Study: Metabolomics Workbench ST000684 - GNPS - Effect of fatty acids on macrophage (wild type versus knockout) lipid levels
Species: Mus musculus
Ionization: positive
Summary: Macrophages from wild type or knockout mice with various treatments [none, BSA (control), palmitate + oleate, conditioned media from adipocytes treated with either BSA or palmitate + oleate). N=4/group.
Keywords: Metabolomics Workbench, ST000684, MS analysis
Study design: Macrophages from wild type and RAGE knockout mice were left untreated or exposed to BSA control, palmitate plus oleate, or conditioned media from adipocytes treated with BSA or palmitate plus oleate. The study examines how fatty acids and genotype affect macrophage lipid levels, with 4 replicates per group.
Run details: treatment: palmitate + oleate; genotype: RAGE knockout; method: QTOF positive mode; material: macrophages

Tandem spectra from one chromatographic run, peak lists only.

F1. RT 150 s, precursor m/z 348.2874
57.0724 0.04
71.0871 0.03
81.0707 0.02
85.1018 0.03
95.0858 0.04
109.1016 0.03
123.1171 0.02
221.2263 0.02
239.2364 0.26
257.2462 0.07
313.2733 1.00
331.2841 0.46
348.2886 0.45

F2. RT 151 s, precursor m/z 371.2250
57.0736 0.02
59.0622 0.21
71.0881 0.01
81.0705 0.01
109.1049 0.02
123.1146 0.02
129.0486 0.02
133.1042 0.01
147.0599 0.01
201.0969 0.01
310.3000 0.04
311.2426 0.03
311.2578 0.07
311.3030 0.02
312.2812 0.02
312.2959 0.02
326.3027 0.04
335.2679 0.02
336.2938 0.02
336.3107 0.02
353.2668 0.02
353.2920 0.03
353.3164 0.02
353.3363 0.03
354.2995 0.02
354.3281 0.05
354.3858 0.02
371.2245 1.00

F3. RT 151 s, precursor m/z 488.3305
59.0628 0.02
95.0884 0.02
295.1924 0.06
295.2102 0.04
308.2326 0.05
313.2708 0.06
321.2843 0.02
332.2330 0.03
341.3028 0.12
347.3135 0.06
365.3144 0.02
368.2340 0.03
387.2473 0.04
403.2720 0.06
407.3290 0.08
421.3096 0.03
427.2827 0.43
429.2498 0.08
429.2687 0.06
430.3559 0.03
435.3714 0.07
445.2945 0.65
453.3435 0.02
453.3647 0.10
470.3175 0.03
470.3689 0.02
471.3668 0.03
488.3346 1.00

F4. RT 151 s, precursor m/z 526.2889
167.9785 0.04
327.2018 0.02
341.3047 0.02
421.2826 0.02
455.3883 0.01
465.2334 0.30
465.3063 0.02
466.2989 0.01
473.3920 0.03
491.0329 0.02
508.4026 0.02
508.4379 0.01
526.2885 1.00

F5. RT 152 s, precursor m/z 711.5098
295.1945 0.10
321.2122 0.05
369.2331 0.03
429.2559 0.12
651.4868 1.00
711.5041 0.16

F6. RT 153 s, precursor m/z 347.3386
61.0860 0.08
69.0451 0.02
76.1013 0.02
76.1064 0.03
87.0904 0.05
89.1054 0.06
98.9831 0.05
102.1064 0.06
117.1277 0.09
121.1572 0.03
132.1507 0.06
239.2365 0.07
255.2895 0.25
270.2426 0.02
273.2973 0.07
280.2744 0.03
288.1617 0.02
312.1875 0.02
313.2772 0.20
329.3262 1.00
330.2814 0.03
331.2917 0.07
347.3358 0.31

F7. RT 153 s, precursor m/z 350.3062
57.0728 0.03
71.0881 0.03
81.0698 0.03
95.0850 0.03
151.0958 0.03
239.2375 0.03
240.2423 0.06
241.2439 0.09
259.2523 0.04
313.2752 0.08
314.2798 0.07
315.2804 1.00
333.2905 0.53
350.3067 0.83

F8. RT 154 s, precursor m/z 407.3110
59.0635 0.01
87.0519 0.01
109.0989 0.01
129.0559 0.01
129.1032 0.01
139.1494 0.01
149.0261 0.02
239.2263 0.02
273.2429 0.01
305.2488 0.01
306.2299 0.03
313.2682 0.17
331.2767 0.05
331.2880 0.04
336.3488 0.01
346.3069 0.06
347.1730 0.01
361.3034 0.02
375.2999 0.01
389.3102 0.01
389.3460 0.02
390.3065 0.01
407.3132 1.00

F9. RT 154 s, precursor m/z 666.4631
310.1699 0.06
313.2770 0.04
335.1228 0.03
336.1819 0.26
336.2914 0.68
393.2294 0.02
551.5032 0.96
648.4248 0.04
648.4595 0.11
649.4808 0.05
666.4608 1.00

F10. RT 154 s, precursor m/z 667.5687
336.2941 0.02
337.2926 1.00
552.5109 0.04
667.5703 0.28

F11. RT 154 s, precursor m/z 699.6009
295.1992 0.16
353.2639 0.94
354.2701 0.05
368.3168 0.08
369.2264 0.05
369.2452 0.06
369.3209 1.00
387.2332 0.08
387.2522 0.09
421.3094 0.03
461.2674 0.03
461.2920 0.02
579.5569 0.02
601.5175 0.03
607.4579 0.11
625.4686 0.14
625.4977 0.04
659.2906 0.03
682.4946 0.03

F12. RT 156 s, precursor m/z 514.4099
97.0641 0.05
113.0587 0.06
125.0249 0.13
137.0970 0.03
143.0346 0.03
171.0277 0.13
181.0807 0.06
209.0811 0.04
227.0940 0.11
240.2324 0.05
241.2351 0.03
245.1055 0.03
247.1355 0.11
291.1634 0.04
353.2674 0.08
413.2639 0.05
423.3179 0.03
433.4195 0.03
441.3217 0.11
452.2287 0.05
454.1990 0.06
454.2272 0.06
454.3090 0.04
461.3795 0.04
479.3721 0.21
497.3723 0.11
497.3919 0.20
514.4097 1.00
